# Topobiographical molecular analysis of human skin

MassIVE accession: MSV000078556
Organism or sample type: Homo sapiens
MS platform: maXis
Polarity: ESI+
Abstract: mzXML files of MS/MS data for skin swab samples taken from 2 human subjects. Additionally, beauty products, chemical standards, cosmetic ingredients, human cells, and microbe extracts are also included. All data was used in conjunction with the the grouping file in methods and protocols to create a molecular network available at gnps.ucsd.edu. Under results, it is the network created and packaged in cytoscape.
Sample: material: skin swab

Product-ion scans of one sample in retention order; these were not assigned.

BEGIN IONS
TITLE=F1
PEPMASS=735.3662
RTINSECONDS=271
111.0715 49
133.0910 51
163.1147 49
177.1104 100
185.1080 51
254.7887 49
361.7130 72
365.1928 61
377.2715 70
392.9763 51
446.7777 53
459.2831 53
468.2493 74
650.4124 56
END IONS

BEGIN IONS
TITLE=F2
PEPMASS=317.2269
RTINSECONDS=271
99.0422 7
105.0334 13
149.0605 100
150.0610 25
153.1259 12
164.0785 8
171.1457 9
201.0912 9
217.0794 7
235.1983 8
297.2038 8
298.1678 8
309.1578 8
315.1967 9
END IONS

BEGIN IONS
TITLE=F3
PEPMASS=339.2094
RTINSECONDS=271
105.0328 13
119.0860 7
123.0435 7
124.0800 7
243.1469 7
249.2460 7
275.1989 7
307.1857 9
319.0775 8
324.2268 7
331.6549 7
336.9006 7
337.1039 100
337.2008 19
END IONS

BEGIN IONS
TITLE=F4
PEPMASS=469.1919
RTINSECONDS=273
137.1326 42
160.9871 39
165.0579 41
192.1090 41
212.0842 47
261.1094 100
283.0984 41
312.6812 44
363.2157 51
377.2172 58
435.2560 58
465.8685 44
467.1354 46
467.2680 90
END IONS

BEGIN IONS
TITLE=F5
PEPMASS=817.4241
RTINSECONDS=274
121.0664 58
129.0501 35
167.0847 35
191.0852 38
195.1075 41
213.1134 35
217.1126 39
233.1110 41
240.2335 100
323.1785 58
365.2739 51
395.1983 36
689.2960 39
815.4227 39
END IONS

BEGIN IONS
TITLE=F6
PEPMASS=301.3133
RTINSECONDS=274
130.9977 5
156.1066 5
171.1000 7
215.0656 5
225.1864 5
226.0644 5
240.0870 7
240.2327 100
241.2358 20
258.2469 11
263.1072 5
267.1979 7
285.1983 8
299.1904 8
END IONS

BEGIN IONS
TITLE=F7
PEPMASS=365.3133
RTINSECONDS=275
98.9689 77
107.0516 83
109.0980 93
121.0314 77
136.0475 90
181.0831 77
195.1145 87
221.1498 90
240.2288 80
243.1375 93
248.0921 100
286.1140 87
331.1883 80
341.1693 80
END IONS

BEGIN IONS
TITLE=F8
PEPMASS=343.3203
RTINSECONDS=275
105.0342 13
129.0954 2
163.0765 26
164.0847 6
167.1028 3
183.1788 2
196.1398 2
202.0764 2
240.2318 100
241.2354 22
242.2395 2
291.1941 4
306.1934 2
309.2068 2
END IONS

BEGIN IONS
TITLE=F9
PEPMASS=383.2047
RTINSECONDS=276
97.9647 54
152.0615 52
173.1347 52
191.1155 84
193.1357 60
237.1111 56
239.1669 56
263.1354 76
298.1316 62
301.1603 54
323.1437 82
348.1942 52
381.1855 100
381.2330 80
END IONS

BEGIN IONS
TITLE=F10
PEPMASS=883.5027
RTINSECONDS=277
111.0440 26
155.0703 100
173.0801 46
217.1061 34
261.1317 17
323.1696 19
389.1830 14
433.2055 70
434.2112 17
539.2787 14
649.3052 51
777.3581 15
865.4042 63
866.4084 29
END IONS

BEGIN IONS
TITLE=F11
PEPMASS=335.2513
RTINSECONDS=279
112.0859 33
149.0578 58
150.0642 100
151.0649 49
164.1192 32
179.0366 33
201.1101 33
216.1487 31
223.1323 30
231.1510 30
238.0978 35
313.1595 33
314.1455 37
318.1526 36
END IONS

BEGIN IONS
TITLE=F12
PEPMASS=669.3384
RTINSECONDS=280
107.0866 40
199.1333 28
227.0491 28
252.1612 29
353.1942 100
354.1924 36
359.1611 29
375.2543 29
387.1799 38
392.2315 31
411.6513 29
499.1845 38
550.2072 29
667.2516 30
END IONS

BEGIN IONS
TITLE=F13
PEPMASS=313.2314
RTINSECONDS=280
105.0338 53
125.0959 16
135.0775 16
143.1057 13
149.0604 100
150.0649 20
151.1107 12
171.0990 42
172.1059 14
189.1107 26
233.1860 22
279.1941 33
280.2613 13
298.2758 16
END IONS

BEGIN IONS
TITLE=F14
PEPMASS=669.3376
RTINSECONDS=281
117.0680 100
134.0695 57
145.0989 52
154.0762 46
169.1029 58
171.1146 55
175.1156 45
183.1158 54
212.1336 64
305.1678 67
354.1913 57
365.1310 51
439.2781 49
667.3663 58
END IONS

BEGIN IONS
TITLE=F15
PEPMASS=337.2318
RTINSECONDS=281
105.0736 13
119.0209 13
128.1190 15
145.1062 13
163.1122 17
168.1376 14
209.0836 15
252.1550 14
276.0902 16
276.1761 20
285.1899 14
295.1380 13
335.2173 100
335.3149 14
END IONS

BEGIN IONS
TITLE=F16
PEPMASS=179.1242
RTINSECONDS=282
105.0324 38
113.9227 16
115.0033 16
117.0677 18
123.0446 83
124.0468 23
135.1191 18
138.0797 17
147.0309 16
161.0946 100
161.1425 16
163.1325 19
173.0448 17
177.1713 26
END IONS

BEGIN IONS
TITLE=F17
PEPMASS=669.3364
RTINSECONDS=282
95.0834 51
103.0534 51
115.0502 49
141.0684 100
169.0983 59
226.0048 57
311.1749 51
347.1845 66
490.1470 51
500.7318 51
516.9723 53
549.2411 51
666.3160 60
667.2588 75
END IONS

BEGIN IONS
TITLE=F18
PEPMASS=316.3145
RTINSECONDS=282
105.0328 7
106.0656 5
123.1163 5
131.0865 5
149.0588 34
150.0620 7
197.1888 6
214.2143 6
250.2519 19
251.2507 8
278.2458 13
280.2639 100
281.2652 15
298.2710 15
END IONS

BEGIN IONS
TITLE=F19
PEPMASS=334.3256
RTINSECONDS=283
100.0480 16
105.0342 90
147.1153 16
148.8204 18
149.0601 100
150.0616 25
180.0491 17
199.0606 16
248.1423 22
273.1347 15
279.2386 16
314.6604 20
316.2862 42
317.2794 16
END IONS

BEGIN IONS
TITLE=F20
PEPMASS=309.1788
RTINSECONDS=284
131.0524 60
133.0670 57
137.0600 58
147.0430 100
161.0603 62
162.0677 71
163.0770 46
229.0840 48
235.0749 57
249.1236 48
267.1015 76
269.1349 84
277.1232 98
291.1931 81
END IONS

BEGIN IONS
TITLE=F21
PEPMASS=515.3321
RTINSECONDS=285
121.0665 12
147.1129 7
198.1136 7
261.1154 11
266.1571 7
269.1360 100
270.1360 17
277.2181 9
282.1560 7
305.2131 7
313.1071 8
443.3153 8
461.3267 10
513.2382 10
END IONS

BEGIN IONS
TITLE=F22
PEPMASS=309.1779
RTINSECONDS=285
133.0665 52
137.0586 89
161.0602 75
162.0688 100
185.0938 52
207.0827 51
235.0722 89
249.1333 59
255.0978 61
267.0991 46
269.1364 55
275.1990 49
277.1219 99
291.1931 91
END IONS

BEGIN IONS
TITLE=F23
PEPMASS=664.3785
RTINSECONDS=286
111.0443 10
127.0762 5
137.0655 3
155.0698 64
173.0813 12
174.0832 3
217.1084 12
337.1090 6
467.2299 3
527.2488 3
605.2714 3
649.3080 100
650.3110 28
651.3110 5
END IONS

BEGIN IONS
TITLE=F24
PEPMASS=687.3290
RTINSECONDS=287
105.0675 73
137.1328 66
187.0909 61
232.1348 66
245.0981 61
251.0733 68
273.0608 76
322.1217 66
328.1953 63
344.1348 100
497.7955 63
541.3959 63
597.7819 68
685.3475 71
END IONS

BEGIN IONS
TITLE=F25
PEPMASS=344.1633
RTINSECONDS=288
105.0331 25
106.0344 10
125.0965 7
155.0709 22
163.0745 100
189.1279 7
211.1010 15
223.1443 7
251.0782 14
273.0631 9
291.1914 9
325.1487 13
325.1992 7
328.2275 9
END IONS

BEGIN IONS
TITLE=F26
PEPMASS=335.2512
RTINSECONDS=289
105.0322 30
149.0605 59
150.0612 87
163.1122 35
184.0356 22
206.9444 26
222.0734 25
229.0821 20
233.2306 20
252.2339 22
267.1251 20
276.1861 28
319.1990 23
333.2025 100
END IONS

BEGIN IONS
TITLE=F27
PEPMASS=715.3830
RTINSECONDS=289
141.0676 88
147.0454 58
155.0700 100
163.0893 79
164.1040 70
197.1380 60
241.1328 63
353.1799 65
374.7231 65
453.1042 60
484.2692 63
555.1624 63
654.2721 58
675.6418 58
END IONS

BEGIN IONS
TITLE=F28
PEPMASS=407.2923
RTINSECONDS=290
121.0399 46
163.0741 29
179.1406 43
191.1046 36
218.1266 33
245.1447 28
281.6987 30
355.2180 29
367.1738 29
375.2141 30
385.1836 37
387.2428 31
389.2432 100
405.2199 73
END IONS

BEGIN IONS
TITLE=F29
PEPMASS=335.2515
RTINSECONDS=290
115.0524 21
149.0614 49
151.1191 20
159.0394 19
169.1137 19
170.0718 20
181.0484 19
223.1028 21
236.0866 19
277.1817 28
298.2794 19
312.2141 22
319.2269 32
333.2043 100
END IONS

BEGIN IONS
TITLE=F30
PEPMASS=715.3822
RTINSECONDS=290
111.0433 42
127.0747 38
130.9978 42
131.0615 38
156.0769 68
157.1020 39
193.0998 41
203.1265 42
281.1416 38
288.2843 52
301.1659 38
433.2003 41
712.3711 100
713.3849 51
END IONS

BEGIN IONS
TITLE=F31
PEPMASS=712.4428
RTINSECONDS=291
111.0436 44
113.0585 18
155.0693 64
157.0856 20
173.0791 26
201.1104 46
261.1333 43
263.1498 29
417.2099 22
433.2069 100
434.2077 43
479.2494 41
649.3076 24
695.3408 18
END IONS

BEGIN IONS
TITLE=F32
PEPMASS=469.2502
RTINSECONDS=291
91.0592 22
105.0705 32
119.0817 29
127.1083 27
147.1175 44
211.1299 25
261.1090 37
262.1160 33
330.7033 21
409.1830 100
410.1841 46
430.8634 23
450.2391 24
466.0062 20
END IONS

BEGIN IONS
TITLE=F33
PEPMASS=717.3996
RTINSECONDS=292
155.0672 79
158.0879 79
230.0913 88
238.1225 82
297.1833 79
334.2199 85
367.9642 85
418.1964 100
425.9987 88
435.2052 88
457.3065 82
476.5380 85
650.3084 94
713.3073 88
END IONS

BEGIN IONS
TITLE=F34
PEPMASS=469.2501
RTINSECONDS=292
105.0686 79
119.0847 40
120.0904 33
127.0813 36
133.0630 36
145.0965 33
147.1183 76
180.9734 35
190.1190 33
261.1114 47
293.1626 36
333.1884 46
407.2058 36
409.1850 100
END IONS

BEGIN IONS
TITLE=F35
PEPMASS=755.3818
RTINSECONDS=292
129.0693 91
131.0873 70
145.1037 83
154.0787 98
156.0843 87
195.1184 74
196.1343 100
199.1139 89
211.1252 61
349.1855 61
395.1858 76
479.9557 70
507.8894 61
751.4039 93
END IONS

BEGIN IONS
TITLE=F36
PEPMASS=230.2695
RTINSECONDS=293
109.0482 69
109.1010 69
121.1037 74
123.0457 66
127.0768 71
149.0623 100
157.0396 66
159.0769 60
167.9186 77
186.0479 86
193.1618 66
195.0998 63
212.2350 69
219.1202 69
END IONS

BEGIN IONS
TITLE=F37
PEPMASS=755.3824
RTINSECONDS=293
117.0716 50
119.0843 53
121.0665 100
195.1170 64
253.1564 56
255.1380 46
335.1840 75
386.4332 42
455.2062 82
492.2963 56
590.5794 46
663.3984 61
753.2964 47
753.4169 62
END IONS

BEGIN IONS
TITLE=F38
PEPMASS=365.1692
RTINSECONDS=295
105.0716 28
135.0799 32
137.1337 24
147.0816 29
165.0964 27
170.1236 25
211.0722 28
284.1635 26
307.1580 27
329.1813 34
339.2259 27
348.2499 100
349.2532 28
363.1767 28
END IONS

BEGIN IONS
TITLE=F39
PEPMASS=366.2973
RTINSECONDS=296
98.9750 10
122.0926 10
152.1057 9
156.0645 13
210.1128 15
212.1257 15
229.1935 14
266.1447 10
283.0987 11
318.1018 9
336.6783 10
348.2519 100
349.2560 27
350.2512 22
END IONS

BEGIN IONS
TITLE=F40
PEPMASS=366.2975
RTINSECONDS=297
143.0608 10
152.0641 11
156.0638 11
210.1102 10
212.1193 14
212.1396 12
225.1211 12
243.0964 11
269.1407 10
281.1318 11
294.1033 10
331.1811 14
348.2525 100
349.2551 22
END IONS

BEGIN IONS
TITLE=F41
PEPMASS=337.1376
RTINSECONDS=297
115.0771 26
127.0837 26
175.0816 30
189.0898 30
211.0924 30
212.0354 28
258.1132 39
275.1695 26
276.7021 26
301.1730 28
309.1652 27
334.1948 28
335.1808 27
335.2207 100
END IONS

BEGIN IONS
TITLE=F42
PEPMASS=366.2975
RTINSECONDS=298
105.0696 34
120.0862 40
164.0099 35
230.1355 35
235.1649 38
237.1265 41
243.1051 35
247.1380 34
253.1380 38
287.1679 38
320.2509 35
348.2539 100
349.2553 84
364.2141 51
END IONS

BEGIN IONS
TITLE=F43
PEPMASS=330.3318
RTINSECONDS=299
105.0327 20
123.1141 18
149.0591 100
151.0726 11
171.1059 13
189.1112 11
228.2343 14
264.2673 15
275.2023 18
277.2124 13
287.1915 13
294.2789 97
295.2796 23
305.1194 11
END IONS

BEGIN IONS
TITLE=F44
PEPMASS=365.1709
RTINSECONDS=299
109.0934 6
122.1475 7
123.1119 5
131.0858 5
161.1022 6
169.1215 5
210.1193 9
229.1937 8
243.1005 8
251.1237 7
313.1036 5
348.2519 100
349.2560 30
363.2047 9
END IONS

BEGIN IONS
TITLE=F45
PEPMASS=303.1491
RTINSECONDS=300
105.0288 68
125.0966 62
146.9780 57
155.0726 65
169.1189 57
181.0886 57
205.1208 59
218.0973 57
251.2025 68
268.0912 57
281.1650 78
285.2831 57
287.2041 100
301.1333 84
END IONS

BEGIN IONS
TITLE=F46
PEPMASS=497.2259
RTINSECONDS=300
137.0257 37
148.0889 36
162.1032 36
175.1184 37
225.1479 48
261.1093 100
262.1143 91
275.1925 55
289.1749 43
313.1459 37
354.1112 39
356.1308 40
445.2957 63
495.2969 48
END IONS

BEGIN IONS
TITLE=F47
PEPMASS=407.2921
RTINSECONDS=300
121.0413 58
122.0465 23
128.9667 25
135.1261 26
139.0488 22
165.0786 27
199.1393 23
256.1459 26
257.0429 26
298.1577 28
363.2351 23
389.2437 100
389.3351 25
390.2426 40
END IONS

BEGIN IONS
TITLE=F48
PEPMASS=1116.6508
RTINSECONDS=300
111.0415 60
129.0548 21
155.0698 100
173.0806 50
217.1076 90
389.1804 44
433.2040 44
434.2106 31
605.2893 25
649.3068 45
650.3185 29
671.2862 22
817.3503 27
1099.5170 33
END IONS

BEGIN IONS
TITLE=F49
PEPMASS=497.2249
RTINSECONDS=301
227.1662 31
251.1583 33
261.1102 100
281.1150 31
295.1953 32
300.0765 35
307.1998 35
347.1896 38
368.1933 39
379.1936 33
462.2995 32
486.7315 32
494.3235 41
495.2667 47
END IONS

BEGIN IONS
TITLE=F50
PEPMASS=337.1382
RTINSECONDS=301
105.0716 20
117.0724 21
149.0947 21
198.9934 23
201.1646 25
205.0979 23
227.1062 21
229.0912 23
244.1122 25
297.1046 28
299.3399 24
323.1752 26
335.1788 49
335.2158 100
END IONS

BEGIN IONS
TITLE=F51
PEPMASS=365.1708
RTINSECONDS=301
96.0885 26
107.0846 29
114.0310 27
143.1036 27
155.1394 36
182.9852 26
195.0888 27
216.0905 26
228.1982 26
261.1599 26
345.2399 27
347.0118 30
348.2553 100
349.2525 55
END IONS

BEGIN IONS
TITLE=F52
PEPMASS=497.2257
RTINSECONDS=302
125.0912 20
129.0683 45
211.1387 20
217.0796 20
245.1541 20
261.1106 100
322.6537 20
337.1006 23
427.2763 21
463.3140 34
465.3586 22
479.3030 31
494.3148 29
495.2977 27
END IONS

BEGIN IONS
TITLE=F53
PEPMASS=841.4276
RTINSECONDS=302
157.1010 44
181.1001 65
192.0872 65
201.1167 44
209.0493 42
211.1459 41
212.1135 44
279.1745 55
283.1456 44
416.2554 42
481.2212 100
541.2445 65
601.2433 44
837.4094 47
END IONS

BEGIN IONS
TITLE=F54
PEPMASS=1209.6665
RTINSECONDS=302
117.0724 78
128.1191 89
139.0792 100
175.1078 78
191.0872 78
209.1154 89
335.1033 78
348.1870 100
415.3391 78
441.2184 100
458.0358 81
552.1357 78
563.2782 89
660.5584 78
END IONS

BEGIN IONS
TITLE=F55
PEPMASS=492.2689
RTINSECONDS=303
105.0323 22
117.0904 39
118.0918 7
149.0596 100
150.0639 8
193.0858 45
194.0891 14
207.0613 8
211.0968 10
265.1078 16
341.1035 27
342.1032 11
343.1085 9
399.1544 8
END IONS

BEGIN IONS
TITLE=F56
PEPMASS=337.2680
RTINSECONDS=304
105.0718 21
139.0417 18
139.1167 20
167.0746 19
209.1154 20
247.1255 19
251.2340 21
277.1453 21
289.1762 23
295.0450 30
311.1470 22
319.2234 20
327.2234 20
335.2184 100
END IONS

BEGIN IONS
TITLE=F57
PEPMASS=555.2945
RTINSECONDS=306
117.0696 63
131.0850 80
134.1065 31
135.0845 35
141.1126 47
165.1245 38
173.1353 78
243.1263 32
275.2123 31
337.1034 46
435.2022 34
495.2101 100
496.2267 33
521.3475 31
END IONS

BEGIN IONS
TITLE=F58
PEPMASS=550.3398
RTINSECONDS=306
105.0688 12
117.0687 20
131.0860 38
173.1319 63
233.1526 57
234.1567 20
235.1566 21
337.1005 22
338.1051 13
353.1924 13
413.2120 20
473.2372 100
475.2431 23
547.3541 20
END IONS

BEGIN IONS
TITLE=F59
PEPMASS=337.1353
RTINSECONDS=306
105.0349 19
151.1069 16
165.1220 17
199.0242 17
239.1332 16
255.0809 16
262.1537 16
269.1177 19
296.1800 20
299.9457 17
306.1309 16
320.2153 17
321.2337 16
335.2197 100
END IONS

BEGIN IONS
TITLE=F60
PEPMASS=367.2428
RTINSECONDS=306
113.0606 5
118.0598 6
121.1103 5
175.1026 5
185.1216 6
187.1181 5
243.0957 5
271.0914 5
280.2342 7
313.2127 6
345.1697 6
348.2514 8
359.6967 6
365.1348 100
END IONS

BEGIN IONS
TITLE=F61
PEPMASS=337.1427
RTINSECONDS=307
107.0394 64
119.0795 69
141.0677 61
167.1260 61
185.9938 61
257.1173 72
266.1382 75
270.1429 89
275.2123 75
292.2307 64
294.2054 78
311.1645 69
335.1826 69
335.2191 100
END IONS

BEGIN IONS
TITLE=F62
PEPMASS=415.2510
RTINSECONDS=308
91.0542 7
107.0832 11
118.9104 5
119.0854 100
120.0881 10
135.0788 14
147.0648 7
189.1335 7
218.1502 5
257.0728 5
279.1173 6
281.1400 8
361.2758 6
413.2783 6
END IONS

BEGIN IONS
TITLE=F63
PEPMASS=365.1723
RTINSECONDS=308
115.0589 53
152.0837 53
171.1002 53
191.1404 49
193.0502 53
203.0727 53
207.1333 49
211.0954 100
212.1019 62
289.1797 53
319.1631 51
348.8032 58
357.7009 53
363.2191 58
END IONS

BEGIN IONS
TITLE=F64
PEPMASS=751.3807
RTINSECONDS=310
119.0856 4
163.1174 2
199.1028 2
199.1232 2
337.1043 5
337.2375 2
385.2344 4
415.2093 12
416.2204 3
437.1913 100
438.1964 41
439.2034 3
457.6572 3
484.2389 2
END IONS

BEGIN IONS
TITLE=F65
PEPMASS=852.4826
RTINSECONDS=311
119.0857 3
184.0788 1
303.1195 2
304.1219 1
327.1621 1
372.9355 1
416.2177 4
417.2159 3
435.1967 2
435.2831 2
437.1924 100
438.1945 38
439.2007 13
440.1971 2
END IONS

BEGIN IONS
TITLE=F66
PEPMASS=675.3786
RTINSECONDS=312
135.1174 6
209.1900 6
303.1186 6
337.1065 21
343.1556 8
350.9601 6
365.1379 20
366.1358 9
430.2611 6
437.1925 100
438.1991 17
520.2960 6
619.3628 8
635.2538 8
END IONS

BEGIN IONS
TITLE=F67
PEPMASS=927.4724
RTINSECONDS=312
117.0725 24
144.0907 22
305.1881 22
365.2089 22
375.2428 21
437.1931 24
508.2269 21
511.3454 26
567.2534 26
807.3576 25
846.3941 25
923.0119 100
924.0178 59
925.0306 23
END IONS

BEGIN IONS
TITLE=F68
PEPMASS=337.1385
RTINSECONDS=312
139.0088 16
152.9971 16
159.1171 15
207.0130 16
215.1502 20
235.0337 14
239.1453 15
255.1252 16
264.7451 15
271.1175 20
275.2055 18
319.1841 14
322.2178 14
335.2191 100
END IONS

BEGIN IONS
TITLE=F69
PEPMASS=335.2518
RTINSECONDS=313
149.0585 84
150.0618 100
160.9861 70
162.0677 46
163.0817 44
165.0938 60
187.1262 44
227.0433 54
271.1536 46
284.1501 58
291.1508 48
309.2104 54
333.1646 74
333.2033 70
END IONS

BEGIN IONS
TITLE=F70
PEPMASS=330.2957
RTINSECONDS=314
105.0326 35
107.0878 8
113.0627 10
147.1170 13
149.0600 100
177.1282 8
193.1227 9
249.2147 11
259.2142 11
277.2136 27
278.2186 16
279.1968 13
279.2287 17
295.2267 33
END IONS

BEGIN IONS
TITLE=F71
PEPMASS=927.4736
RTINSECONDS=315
131.0847 47
196.1280 45
207.1185 47
211.1107 50
305.1862 43
365.2093 47
387.1869 54
507.2396 50
567.2492 66
568.2570 45
627.2734 63
923.0184 100
923.4155 44
924.0163 58
END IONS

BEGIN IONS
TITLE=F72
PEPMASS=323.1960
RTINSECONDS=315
109.1002 3
130.0801 3
133.0643 4
147.0817 6
175.0816 3
176.0854 5
176.1144 3
223.1386 4
259.1710 4
282.2096 3
307.2592 3
318.3644 3
321.1100 100
321.2035 46
END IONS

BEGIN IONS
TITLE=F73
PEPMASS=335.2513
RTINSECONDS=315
105.0400 77
106.0429 33
125.0989 38
139.1121 38
149.0613 57
150.0622 89
182.9450 43
266.1902 36
289.1932 44
310.1588 34
319.2185 36
319.2768 36
333.2040 100
333.2540 36
END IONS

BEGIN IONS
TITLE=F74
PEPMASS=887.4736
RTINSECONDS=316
133.0609 59
173.0824 47
375.7247 52
414.1770 45
531.3298 45
593.2888 47
601.2316 47
741.3281 60
866.4234 55
883.3558 50
883.4426 97
884.4380 100
885.3703 48
885.4356 78
END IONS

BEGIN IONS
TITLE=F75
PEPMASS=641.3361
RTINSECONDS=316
93.0694 48
95.0875 55
105.0708 51
143.0855 71
181.1796 36
195.0138 42
199.1462 100
219.1292 49
221.1411 36
329.1722 42
437.1901 44
581.2569 40
589.4109 49
638.3902 40
END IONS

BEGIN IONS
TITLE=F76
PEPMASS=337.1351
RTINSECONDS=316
91.0555 18
111.0758 16
115.0546 16
131.0868 17
137.1282 18
167.1081 16
171.1080 19
199.1533 19
203.1152 17
265.1304 23
299.1233 19
311.1946 19
317.2052 22
335.2213 100
END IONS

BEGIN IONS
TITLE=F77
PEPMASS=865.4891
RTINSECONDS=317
111.0464 35
119.0860 9
127.0754 17
129.0559 10
147.0840 10
155.0707 100
173.0813 25
174.0848 12
217.1060 26
375.1928 10
422.2317 10
433.1988 16
663.0030 11
822.3774 11
END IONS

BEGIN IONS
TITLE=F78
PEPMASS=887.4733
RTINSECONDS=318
155.0743 70
287.0466 44
317.6763 41
365.1398 43
455.1890 48
546.7711 41
672.2938 48
688.4158 44
843.3639 44
867.4064 43
883.3702 57
883.4287 100
884.4393 92
885.4307 68
END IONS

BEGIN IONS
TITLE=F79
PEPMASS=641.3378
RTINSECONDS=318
117.0707 57
127.1083 30
129.0715 48
144.0828 29
157.0989 60
177.0920 33
199.1452 100
213.1717 35
281.1016 29
401.1959 44
484.3134 30
506.1927 30
627.3917 39
638.3576 30
END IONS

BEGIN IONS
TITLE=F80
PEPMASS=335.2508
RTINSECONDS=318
106.0371 39
130.0687 35
143.0631 34
149.0579 100
150.0613 53
151.0606 34
153.0906 40
173.0825 34
177.1290 47
209.0837 37
228.0931 34
265.0914 48
317.2274 42
333.1728 50
END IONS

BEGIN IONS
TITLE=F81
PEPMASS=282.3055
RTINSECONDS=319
101.0629 49
119.0882 43
125.0321 51
127.1083 45
135.1192 47
139.1097 55
157.0721 43
159.0845 51
163.0776 47
207.1018 45
235.1771 51
252.2745 100
264.2701 58
268.2671 49
END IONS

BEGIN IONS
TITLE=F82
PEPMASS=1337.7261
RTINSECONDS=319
155.0693 100
387.1637 43
408.1977 47
434.2312 43
470.2697 41
537.2723 43
550.1005 41
573.9269 41
707.2297 43
743.4318 41
1116.3995 41
1202.1183 51
1334.6289 47
1335.6898 45
END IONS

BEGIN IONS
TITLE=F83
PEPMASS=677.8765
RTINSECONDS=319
155.0695 17
217.1055 12
335.2196 13
337.1048 67
338.1012 10
339.1125 8
365.1354 100
365.1882 11
365.2250 9
366.1387 13
552.7572 8
669.3025 8
675.3241 9
676.3400 7
END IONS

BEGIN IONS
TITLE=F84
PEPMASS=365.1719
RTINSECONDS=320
95.0874 48
123.0810 48
143.0964 50
149.1311 48
167.1080 48
209.1096 48
249.1502 100
272.2057 48
281.1883 54
281.2117 52
309.1720 58
331.1411 65
345.1956 62
363.2107 69
END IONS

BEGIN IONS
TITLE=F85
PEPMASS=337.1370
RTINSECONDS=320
109.0627 7
116.9971 10
152.0713 8
159.1146 8
165.1347 9
177.1237 8
195.1093 12
203.0131 8
219.0879 7
252.1424 8
295.0415 8
319.2233 12
326.1990 8
335.2177 100
END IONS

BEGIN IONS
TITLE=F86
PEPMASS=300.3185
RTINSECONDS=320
105.0283 4
113.0585 5
135.1145 7
167.1465 4
190.0423 4
190.1657 4
252.2700 12
253.2792 5
264.2682 9
265.2697 4
282.2791 100
283.2826 31
298.1713 5
298.1988 5
END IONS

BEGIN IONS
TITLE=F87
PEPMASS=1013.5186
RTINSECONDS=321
128.0673 50
129.0701 71
131.0888 58
143.0849 69
179.0820 59
197.1297 51
247.1484 60
289.2032 55
331.2043 100
391.2371 51
413.2062 50
533.2490 68
773.3260 66
1010.4510 53
END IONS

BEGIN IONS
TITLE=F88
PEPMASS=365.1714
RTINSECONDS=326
111.1155 85
147.0840 76
149.1311 73
151.1092 88
176.1064 82
189.1115 76
205.1263 91
243.0992 82
249.1160 70
266.1725 73
267.1666 73
291.0455 70
354.1970 70
363.2118 100
END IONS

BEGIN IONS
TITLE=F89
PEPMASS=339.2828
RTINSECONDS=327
105.0317 3
121.0988 3
133.1044 2
140.9827 2
163.0755 3
168.1068 2
175.1095 2
189.1198 2
258.1003 2
259.2131 2
292.1987 2
308.1171 2
337.1044 100
337.2337 2
END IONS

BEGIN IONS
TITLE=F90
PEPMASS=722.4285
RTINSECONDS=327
105.0683 14
119.0846 15
131.0842 30
133.1014 15
141.0710 15
143.0854 16
158.1030 16
225.1618 38
285.1816 52
345.2058 63
405.2264 42
645.3104 100
646.3157 46
647.3198 19
END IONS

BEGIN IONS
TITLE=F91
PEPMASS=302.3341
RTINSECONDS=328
111.0862 5
137.1351 6
183.1030 12
211.2022 5
252.0950 5
254.2840 7
256.2954 5
266.2835 23
267.2733 7
269.2092 11
282.2818 6
284.2940 100
285.2977 11
286.3009 7
END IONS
